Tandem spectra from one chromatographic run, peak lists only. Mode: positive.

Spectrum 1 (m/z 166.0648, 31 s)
mz,intensity
103.0258,100
120.0545,92
91.0240,12
104.0295,8
121.0581,8
77.0064,8
93.0402,6
79.0226,6
119.0467,3
118.0389,3

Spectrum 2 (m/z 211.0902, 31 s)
mz,intensity
114.0278,100
98.0309,91
211.0901,86
86.0295,39
70.0320,36
154.0510,17
138.1040,15
68.0162,11
114.0633,9
183.1301,6

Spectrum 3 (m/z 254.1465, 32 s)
mz,intensity
195.0938,100
167.0965,42
125.0453,30
98.0309,18
197.1094,18
169.1121,16
196.0960,11
194.1089,9
254.1473,8
70.0318,8

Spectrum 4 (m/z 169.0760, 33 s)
mz,intensity
70.0322,100
169.0757,37
98.0312,31
72.0116,26
96.0514,22
141.0779,8
124.0501,7
134.0357,6
152.0491,6
121.0569,5

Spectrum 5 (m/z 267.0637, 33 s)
mz,intensity
136.0373,100
98.9462,22
130.9763,22
107.0219,20
110.0430,13
148.9876,12
84.0502,9
176.0358,9
141.0408,8
267.0640,7

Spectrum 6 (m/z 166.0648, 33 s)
mz,intensity
103.0253,100
120.0542,89
70.0325,39
98.0309,29
72.0114,13
91.0250,12
93.0398,11
96.0507,11
141.0806,11
77.0062,11

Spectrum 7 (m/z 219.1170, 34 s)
mz,intensity
98.9468,100
107.0213,53
116.9587,20
130.0402,17
70.0320,13
84.0494,12
86.0646,11
171.0533,10
158.0387,10
132.0213,9

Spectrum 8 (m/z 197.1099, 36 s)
mz,intensity
154.0507,100
124.0859,55
70.0318,48
98.0310,37
169.1127,30
98.9464,28
197.1092,28
132.9334,19
72.0481,18
142.9296,16

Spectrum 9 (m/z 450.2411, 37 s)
mz,intensity
450.2402,100
303.1657,58
157.0857,53
130.9761,53
286.1393,44
240.1294,35
112.0595,33
148.9881,31
205.0197,31
433.2155,30

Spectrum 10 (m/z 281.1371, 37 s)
mz,intensity
136.0503,100
130.9759,87
148.9889,73
191.0031,47
98.9466,47
119.0219,28
209.0146,22
167.0013,19
91.0241,18
116.9603,13

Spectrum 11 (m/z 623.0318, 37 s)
mz,intensity
540.0036,100
623.0312,94
477.9848,39
558.0145,34
393.9633,25
475.9895,24
455.9822,21
413.9698,16
415.9662,15
331.9441,14

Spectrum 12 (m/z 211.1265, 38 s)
mz,intensity
138.1036,100
154.0513,94
70.0323,63
211.1259,59
114.0650,36
98.0309,35
183.1293,33
86.0653,32
84.0498,27
122.9986,22

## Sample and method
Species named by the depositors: Skin microbe isolates
Mass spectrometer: impact HD
Sample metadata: extract: SPE HLB, 100% MeOH elution; medium: TSB; setting: human skin isolate; material: culture extract of skin isolate
Title: Human Skin Microbiome Isolates
Tags: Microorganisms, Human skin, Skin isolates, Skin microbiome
